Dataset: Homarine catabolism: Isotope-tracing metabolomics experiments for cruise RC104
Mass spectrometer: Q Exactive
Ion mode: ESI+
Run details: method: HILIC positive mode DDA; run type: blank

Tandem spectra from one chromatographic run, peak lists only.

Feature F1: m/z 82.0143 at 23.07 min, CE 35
ABUNDANT (40-100%): 71.0298
LESS ABUNDANT (10-40%): 80.0350
LOW ABUNDANCE (0-10%): 77.0091 62.0246 82.0144 58.9985

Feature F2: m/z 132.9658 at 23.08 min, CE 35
ABUNDANT (40-100%): 72.0814
LESS ABUNDANT (10-40%): 89.1079 64.0666

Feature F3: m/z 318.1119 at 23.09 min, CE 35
ABUNDANT (40-100%): 313.1065 290.0904 295.0959 248.0436
LESS ABUNDANT (10-40%): 254.0330 270.0643 288.0749 272.0800 230.0331 272.0440

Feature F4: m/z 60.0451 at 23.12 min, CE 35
ABUNDANT (40-100%): 60.0451
LOW ABUNDANCE (0-10%): 60.0815

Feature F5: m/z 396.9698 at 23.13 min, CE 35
ABUNDANT (40-100%): 216.0056 211.0000 192.9894 220.8014 234.0163 239.0213 370.8997 326.8866 220.7902
LESS ABUNDANT (10-40%): 284.7603

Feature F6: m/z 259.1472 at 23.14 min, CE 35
ABUNDANT (40-100%): 212.9884 212.9759 218.9321 235.9924 236.0044
LESS ABUNDANT (10-40%): 209.9676 253.9798 230.9984 230.9319 194.9782

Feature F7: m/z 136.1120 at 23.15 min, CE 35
ABUNDANT (40-100%): 136.1121
LOW ABUNDANCE (0-10%): 121.0887

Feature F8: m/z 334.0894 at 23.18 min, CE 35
ABUNDANT (40-100%): 288.0573 306.0679
LESS ABUNDANT (10-40%): 311.0730
LOW ABUNDANCE (0-10%): 304.0531 286.0425 234.9949 54.9095 270.0474 272.0982 56.9962

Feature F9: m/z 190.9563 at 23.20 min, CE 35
ABUNDANT (40-100%): 190.9564
LOW ABUNDANCE (0-10%): 117.0741 123.1092 117.9640 88.9169 113.1382

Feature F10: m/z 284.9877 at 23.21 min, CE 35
ABUNDANT (40-100%): 221.1807 214.9712 132.9662 211.0001 271.2647 173.9924 221.1911 88.0925 68.9982 192.9894

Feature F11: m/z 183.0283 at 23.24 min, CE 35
ABUNDANT (40-100%): 155.0068 136.9963 178.0228
LESS ABUNDANT (10-40%): 160.0123
LOW ABUNDANCE (0-10%): 154.0101 135.9998 118.9860 153.0094

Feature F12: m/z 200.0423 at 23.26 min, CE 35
ABUNDANT (40-100%): 177.0263 159.0157 135.9997 154.0103
LESS ABUNDANT (10-40%): 194.9871 150.9764 132.9659 135.9918 176.0254 176.9800

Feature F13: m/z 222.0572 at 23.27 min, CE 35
ABUNDANT (40-100%): 176.0256
LESS ABUNDANT (10-40%): 199.0415
LOW ABUNDANCE (0-10%): 194.0363 198.9711 195.9412 158.0149 196.0242

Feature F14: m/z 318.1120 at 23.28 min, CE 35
ABUNDANT (40-100%): 313.1064 295.0958 290.0905 248.0436
LESS ABUNDANT (10-40%): 254.0331 270.0643 288.0750 272.0793 272.0436 230.0329

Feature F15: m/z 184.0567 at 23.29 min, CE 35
ABUNDANT (40-100%): 156.0078 137.9974 161.0407 117.0512 179.0240 135.0616 118.0352
LESS ABUNDANT (10-40%): 155.0069 136.9964 179.0512

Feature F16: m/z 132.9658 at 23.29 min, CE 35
ABUNDANT (40-100%): 72.0816
LESS ABUNDANT (10-40%): 110.3271 119.8717 54.0860

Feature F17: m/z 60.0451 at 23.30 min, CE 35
ABUNDANT (40-100%): 60.0451
LOW ABUNDANCE (0-10%): 60.0815

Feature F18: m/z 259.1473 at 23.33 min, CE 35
ABUNDANT (40-100%): 212.9886 212.9760 235.9922
LESS ABUNDANT (10-40%): 236.0041 253.9787 209.9675 230.9990 194.9789 242.2910 212.9616

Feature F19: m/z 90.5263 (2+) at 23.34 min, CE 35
ABUNDANT (40-100%): 72.0815
LESS ABUNDANT (10-40%): 56.9655 67.5106 73.0847 76.5158
LOW ABUNDANCE (0-10%): 88.0237 79.0184 70.0658 157.9058 127.9413

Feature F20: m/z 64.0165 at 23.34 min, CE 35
ABUNDANT (40-100%): 62.1266 57.0206

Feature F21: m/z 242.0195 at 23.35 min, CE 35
ABUNDANT (40-100%): 195.9878 213.9984 219.0039 218.9663
LESS ABUNDANT (10-40%): 237.0150 217.9385 212.9984 213.9889 194.9872 210.9646

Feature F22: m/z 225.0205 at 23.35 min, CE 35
ABUNDANT (40-100%): 176.0254 158.0149 134.9990 153.0094
LESS ABUNDANT (10-40%): 179.0055
LOW ABUNDANCE (0-10%): 199.0417 181.0308 96.0812 202.0215 116.9886

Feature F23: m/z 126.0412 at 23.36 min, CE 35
ABUNDANT (40-100%): 101.0254 121.0151 119.0357 102.0223 103.0256 121.0359 120.0327
LESS ABUNDANT (10-40%): 120.0144 85.0514 84.9602

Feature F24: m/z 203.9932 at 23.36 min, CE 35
ABUNDANT (40-100%): 154.9981 178.0142
LESS ABUNDANT (10-40%): 173.0087 180.9087 198.9196
LOW ABUNDANCE (0-10%): 198.9880 136.9876 196.0250 136.9964 160.0122

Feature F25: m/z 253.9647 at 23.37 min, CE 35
ABUNDANT (40-100%): 212.9382 230.9487 248.9466
LOW ABUNDANCE (0-10%): 253.9646 72.0879 234.7995 158.8016 58.9512 161.0417

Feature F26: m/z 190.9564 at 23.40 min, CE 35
ABUNDANT (40-100%): 190.9563
LOW ABUNDANCE (0-10%): 134.8863 69.0670 79.9423 69.0410

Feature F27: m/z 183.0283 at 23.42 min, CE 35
ABUNDANT (40-100%): 155.0068 136.9963 178.0228
LESS ABUNDANT (10-40%): 160.0122
LOW ABUNDANCE (0-10%): 154.0102 135.9997 134.9990 153.0094

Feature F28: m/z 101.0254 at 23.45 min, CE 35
ABUNDANT (40-100%): 59.0611 101.0253
LESS ABUNDANT (10-40%): 56.0503 59.9617 78.0376
LOW ABUNDANCE (0-10%): 83.0153 57.0580

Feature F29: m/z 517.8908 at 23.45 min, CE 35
ABUNDANT (40-100%): 355.7287 167.2050 72.0173 266.9571 350.1605 103.8608

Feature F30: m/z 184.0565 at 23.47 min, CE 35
ABUNDANT (40-100%): 156.0077 161.0406 137.9973 117.0511 179.0237 135.0615
LESS ABUNDANT (10-40%): 136.0455 155.0067 118.0352 179.0512

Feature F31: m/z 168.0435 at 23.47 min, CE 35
ABUNDANT (40-100%): 145.0277 102.0223 120.0327
LESS ABUNDANT (10-40%): 163.0382 122.0119 140.0222
LOW ABUNDANCE (0-10%): 84.0118 168.0437 104.0017 143.0485

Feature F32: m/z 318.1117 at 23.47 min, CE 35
ABUNDANT (40-100%): 313.1063 290.0903 295.0958 248.0436
LESS ABUNDANT (10-40%): 254.0331 270.0642 288.0745 272.0436 272.0797 230.0331

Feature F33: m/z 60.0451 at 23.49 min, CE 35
ABUNDANT (40-100%): 60.0451
LOW ABUNDANCE (0-10%): 60.0815

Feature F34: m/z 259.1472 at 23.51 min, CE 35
ABUNDANT (40-100%): 215.0375 212.9886
LESS ABUNDANT (10-40%): 212.9761 235.9920 236.0049 209.9673 253.9799 235.9698 230.9324
LOW ABUNDANCE (0-10%): 110.0915

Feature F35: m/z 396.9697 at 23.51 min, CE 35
ABUNDANT (40-100%): 215.0959
LESS ABUNDANT (10-40%): 326.8867 192.9893 234.0161 215.1085 216.0050 211.0003 370.8990 72.0039 274.9599

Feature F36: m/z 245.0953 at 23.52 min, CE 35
ABUNDANT (40-100%): 218.9557 128.9538 178.0143 192.9898 178.0232 211.0006 154.9983
LESS ABUNDANT (10-40%): 170.0269 201.0391 64.0031

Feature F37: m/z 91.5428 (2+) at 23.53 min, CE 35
ABUNDANT (40-100%): 100.0248 80.0349 118.0354 73.0848
LESS ABUNDANT (10-40%): 89.3767 146.8263 82.6420 161.9341 155.6858 68.4033

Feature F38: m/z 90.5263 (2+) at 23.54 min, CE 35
ABUNDANT (40-100%): 72.0815 56.9656
LESS ABUNDANT (10-40%): 76.5158 79.0184 67.5105
LOW ABUNDANCE (0-10%): 73.0847 88.0236 70.0658 85.5210 68.5834

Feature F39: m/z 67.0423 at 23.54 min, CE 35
ABUNDANT (40-100%): 67.0423 60.2973 51.5988

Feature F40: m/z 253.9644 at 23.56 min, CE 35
ABUNDANT (40-100%): 230.9487 212.9383 248.9465
LOW ABUNDANCE (0-10%): 253.9653 68.9658 214.9421 134.9482 68.9204

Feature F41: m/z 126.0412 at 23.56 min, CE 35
ABUNDANT (40-100%): 121.0152 101.0254 102.0223 119.0359 120.0327 103.0256 121.0359
LESS ABUNDANT (10-40%): 85.0513 84.9602 120.0143

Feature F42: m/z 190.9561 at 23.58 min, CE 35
ABUNDANT (40-100%): 190.9563
LOW ABUNDANCE (0-10%): 127.0855 154.9358 82.0184 68.9323 63.0377 104.9987 71.9589 74.9850 51.0236

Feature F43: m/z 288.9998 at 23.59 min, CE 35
ABUNDANT (40-100%): 192.9892 270.9283 213.9976 247.8072 183.8904 97.9571 84.0971 253.1284 125.1264 66.8939

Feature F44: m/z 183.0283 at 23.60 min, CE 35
ABUNDANT (40-100%): 155.0068 136.9964 178.0228
LESS ABUNDANT (10-40%): 160.0123
LOW ABUNDANCE (0-10%): 154.0103 118.9861 135.9996 153.0094

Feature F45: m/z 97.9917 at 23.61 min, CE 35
ABUNDANT (40-100%): 56.9656

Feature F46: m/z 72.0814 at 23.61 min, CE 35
ABUNDANT (40-100%): 72.0815
LESS ABUNDANT (10-40%): 55.0550
LOW ABUNDANCE (0-10%): 57.0581

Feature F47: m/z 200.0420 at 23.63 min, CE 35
ABUNDANT (40-100%): 177.0263 154.0101 159.0157 135.9996
LESS ABUNDANT (10-40%): 194.9869 150.9766 132.9660 176.9803 168.9871 152.9741

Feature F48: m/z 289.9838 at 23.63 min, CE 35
ABUNDANT (40-100%): 176.0255 266.9573 134.1457 223.0832 165.1193 241.1764
LESS ABUNDANT (10-40%): 101.0007 248.9469 50.9528 51.0365

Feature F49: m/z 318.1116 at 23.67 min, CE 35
ABUNDANT (40-100%): 313.1064 290.0904 295.0957 248.0436
LESS ABUNDANT (10-40%): 254.0330 270.0647 272.0800 272.0433 230.0328 288.0750

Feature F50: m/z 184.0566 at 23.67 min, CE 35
ABUNDANT (40-100%): 156.0077 137.9973 161.0407 117.0511 179.0237 135.0614 136.0455 118.0351
LESS ABUNDANT (10-40%): 179.0512 155.0068

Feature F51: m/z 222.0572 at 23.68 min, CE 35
ABUNDANT (40-100%): 176.0253
LESS ABUNDANT (10-40%): 199.0413
LOW ABUNDANCE (0-10%): 195.9412 194.0360 158.0151 178.0138 175.9922 153.0099

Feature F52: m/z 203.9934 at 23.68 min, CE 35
ABUNDANT (40-100%): 154.9981 178.0142
LESS ABUNDANT (10-40%): 173.0088 180.9088
LOW ABUNDANCE (0-10%): 198.9194 198.9884 136.9877 160.0126 180.9774 160.0035

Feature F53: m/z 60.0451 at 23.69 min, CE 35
ABUNDANT (40-100%): 60.0452
LOW ABUNDANCE (0-10%): 60.0815

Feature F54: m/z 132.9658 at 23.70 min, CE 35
ABUNDANT (40-100%): 72.0814 88.0223
LESS ABUNDANT (10-40%): 86.9471 63.9644 110.0379 65.0176

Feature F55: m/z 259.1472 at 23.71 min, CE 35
ABUNDANT (40-100%): 218.0952 212.9761 212.9888 235.9926 209.9676
LESS ABUNDANT (10-40%): 236.0047 253.9791 214.9357 94.0711 225.0471

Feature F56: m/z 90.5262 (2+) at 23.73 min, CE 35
ABUNDANT (40-100%): 72.0815 56.9655
LESS ABUNDANT (10-40%): 76.5158 79.0184 88.0236 67.5105
LOW ABUNDANCE (0-10%): 73.0847 70.0658 85.5209 55.0550

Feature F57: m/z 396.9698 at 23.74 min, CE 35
ABUNDANT (40-100%): 370.8985 301.9977 326.8857 274.9593 155.0706 216.0051 379.3559 354.6986 200.9482 328.0193

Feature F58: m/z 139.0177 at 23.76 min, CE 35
ABUNDANT (40-100%): 56.9656 116.0022 97.9917 134.0126
LESS ABUNDANT (10-40%): 75.0160 57.9439

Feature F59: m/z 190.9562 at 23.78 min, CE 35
ABUNDANT (40-100%): 190.9563
LOW ABUNDANCE (0-10%): 66.0294 180.8680 154.9350 66.0275 74.9283 61.0283 54.9761 169.2030 104.1125

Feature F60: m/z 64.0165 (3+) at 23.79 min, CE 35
ABUNDANT (40-100%): 99.3399 66.2999 60.1704 140.3953 191.2610 156.3553 112.1855 131.9379 90.1299 67.6531

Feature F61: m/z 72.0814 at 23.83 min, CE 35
ABUNDANT (40-100%): 72.0815
LESS ABUNDANT (10-40%): 55.0550
LOW ABUNDANCE (0-10%): 57.0581 56.0502 53.0393

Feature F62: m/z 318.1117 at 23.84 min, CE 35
ABUNDANT (40-100%): 313.1064 295.0959 290.0905 248.0437
LESS ABUNDANT (10-40%): 254.0328 270.0648 272.0797 288.0749 272.0436 230.0329

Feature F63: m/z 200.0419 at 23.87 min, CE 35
ABUNDANT (40-100%): 177.0264 150.9764 135.9996 154.0105 159.0156
LESS ABUNDANT (10-40%): 176.9800 176.9892 132.9660 135.9921 168.9868

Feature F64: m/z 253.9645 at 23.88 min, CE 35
ABUNDANT (40-100%): 230.9487 212.9382
LESS ABUNDANT (10-40%): 128.9535 216.1429 216.1563
LOW ABUNDANCE (0-10%): 248.9471 253.9644 71.9717 164.8775

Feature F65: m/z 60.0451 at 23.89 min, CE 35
ABUNDANT (40-100%): 60.0451
LOW ABUNDANCE (0-10%): 60.0815

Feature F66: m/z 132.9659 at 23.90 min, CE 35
ABUNDANT (40-100%): 72.0815 56.9189 69.9335

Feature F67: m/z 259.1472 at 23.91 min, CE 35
ABUNDANT (40-100%): 220.2561 240.7773
LESS ABUNDANT (10-40%): 78.9210 56.9515 58.0235

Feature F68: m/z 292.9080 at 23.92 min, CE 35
ABUNDANT (40-100%): 128.9536
LESS ABUNDANT (10-40%): 292.9078 226.9363

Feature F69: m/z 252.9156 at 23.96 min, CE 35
ABUNDANT (40-100%): 128.9536
LESS ABUNDANT (10-40%): 226.9363

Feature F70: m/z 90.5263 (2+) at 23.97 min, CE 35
ABUNDANT (40-100%): 72.0815 56.9656
LESS ABUNDANT (10-40%): 76.5158 67.5106 79.0185 88.0235 73.0847
LOW ABUNDANCE (0-10%): 72.0451 85.5212 70.0658

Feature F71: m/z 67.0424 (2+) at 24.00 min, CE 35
ABUNDANT (40-100%): 67.0424 64.6497 63.7668 56.9971 64.7085 65.5328 131.6989 64.2030 108.2943 53.7229

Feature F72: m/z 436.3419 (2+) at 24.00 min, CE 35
ABUNDANT (40-100%): 128.9537
LESS ABUNDANT (10-40%): 149.0233 410.8875 218.8058 384.9057 167.0336 383.9109 409.8890
LOW ABUNDANCE (0-10%): 392.8542 366.8757

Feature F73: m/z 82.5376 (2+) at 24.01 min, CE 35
ABUNDANT (40-100%): 71.0297
LESS ABUNDANT (10-40%): 80.0350
LOW ABUNDANCE (0-10%): 100.0247 71.5299 118.0352 82.5377 62.0245

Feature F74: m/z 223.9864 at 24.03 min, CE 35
ABUNDANT (40-100%): 174.9913 197.9741 178.0046 156.9808
LESS ABUNDANT (10-40%): 201.0206 178.0232 179.9635 153.0096 134.9990 198.0073

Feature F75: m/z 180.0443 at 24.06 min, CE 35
ABUNDANT (40-100%): 134.0125
LESS ABUNDANT (10-40%): 174.9916 116.0022 152.0231 156.9811 97.9917 62.9824
LOW ABUNDANCE (0-10%): 56.9654 57.0706 157.0283

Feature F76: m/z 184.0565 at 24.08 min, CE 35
ABUNDANT (40-100%): 161.0407 117.0511 136.0455 135.0614 118.0351 179.0512
LESS ABUNDANT (10-40%): 156.0078 143.0302 161.0591 100.0247

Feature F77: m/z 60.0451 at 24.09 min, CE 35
ABUNDANT (40-100%): 60.0451

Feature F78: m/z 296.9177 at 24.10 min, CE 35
ABUNDANT (40-100%): 128.9536
LESS ABUNDANT (10-40%): 234.9175
LOW ABUNDANCE (0-10%): 252.9281 130.9576

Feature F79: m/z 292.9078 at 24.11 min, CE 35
ABUNDANT (40-100%): 128.9535
LESS ABUNDANT (10-40%): 292.9078
LOW ABUNDANCE (0-10%): 226.9363

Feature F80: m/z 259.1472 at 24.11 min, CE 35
ABUNDANT (40-100%): 214.7852
LESS ABUNDANT (10-40%): 59.9450 119.0201
LOW ABUNDANCE (0-10%): 181.1404 110.0573

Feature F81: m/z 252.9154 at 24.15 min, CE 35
ABUNDANT (40-100%): 128.9536
LESS ABUNDANT (10-40%): 226.9363

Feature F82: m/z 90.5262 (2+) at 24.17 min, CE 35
ABUNDANT (40-100%): 72.0814 56.9656
LESS ABUNDANT (10-40%): 76.5158 67.5105 79.0184 73.0848
LOW ABUNDANCE (0-10%): 60.0451 88.0238 72.0450 70.0657

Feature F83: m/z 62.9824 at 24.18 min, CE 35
ABUNDANT (40-100%): 62.9825
LOW ABUNDANCE (0-10%): 54.4619

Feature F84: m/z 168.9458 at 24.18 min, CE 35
ABUNDANT (40-100%): 128.9536

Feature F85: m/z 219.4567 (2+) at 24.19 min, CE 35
ABUNDANT (40-100%): 141.0004 95.0496 196.9733
LESS ABUNDANT (10-40%): 105.0450 120.9725 178.9626 62.9824
LOW ABUNDANCE (0-10%): 53.0393 61.4177 110.5808

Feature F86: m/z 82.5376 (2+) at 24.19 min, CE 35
ABUNDANT (40-100%): 71.0298
LESS ABUNDANT (10-40%): 80.0350
LOW ABUNDANCE (0-10%): 71.5299 100.0248 82.5377 118.0352 62.0246

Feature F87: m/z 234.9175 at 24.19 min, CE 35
ABUNDANT (40-100%): 128.9536

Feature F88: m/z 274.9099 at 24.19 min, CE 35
ABUNDANT (40-100%): 128.9536
LOW ABUNDANCE (0-10%): 274.9100 234.9176

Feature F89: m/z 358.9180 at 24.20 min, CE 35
ABUNDANT (40-100%): 128.9535

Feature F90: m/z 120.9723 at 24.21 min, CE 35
ABUNDANT (40-100%): 62.9825 120.9724
LESS ABUNDANT (10-40%): 107.6743 72.1536
LOW ABUNDANCE (0-10%): 66.3072 63.4205 117.5452 113.3225

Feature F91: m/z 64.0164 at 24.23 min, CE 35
ABUNDANT (40-100%): 61.1802

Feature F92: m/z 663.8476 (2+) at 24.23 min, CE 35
ABUNDANT (40-100%): 446.8459 128.9536
LESS ABUNDANT (10-40%): 764.7384
LOW ABUNDANCE (0-10%): 658.7733 495.2657 455.8445 800.7591 447.3494 607.3893

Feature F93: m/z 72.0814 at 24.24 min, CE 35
ABUNDANT (40-100%): 72.0814
LESS ABUNDANT (10-40%): 55.0550
LOW ABUNDANCE (0-10%): 57.0580 56.0502

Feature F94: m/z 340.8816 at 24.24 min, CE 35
ABUNDANT (40-100%): 128.9535
LESS ABUNDANT (10-40%): 340.8816
LOW ABUNDANCE (0-10%): 234.9175

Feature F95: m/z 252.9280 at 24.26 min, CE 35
ABUNDANT (40-100%): 128.9536
LESS ABUNDANT (10-40%): 226.9363
LOW ABUNDANCE (0-10%): 234.9176

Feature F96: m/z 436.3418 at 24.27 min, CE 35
ABUNDANT (40-100%): 128.9536
LOW ABUNDANCE (0-10%): 62.9825

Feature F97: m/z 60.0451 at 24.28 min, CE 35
ABUNDANT (40-100%): 60.0451

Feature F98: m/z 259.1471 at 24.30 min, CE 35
ABUNDANT (40-100%): 128.9536 103.9649 79.0769 50.8960

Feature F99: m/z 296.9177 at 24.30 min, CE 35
ABUNDANT (40-100%): 128.9535
LESS ABUNDANT (10-40%): 234.9177
LOW ABUNDANCE (0-10%): 216.7516 252.9275

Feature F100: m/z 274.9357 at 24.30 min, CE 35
ABUNDANT (40-100%): 128.9535
LOW ABUNDANCE (0-10%): 234.9175
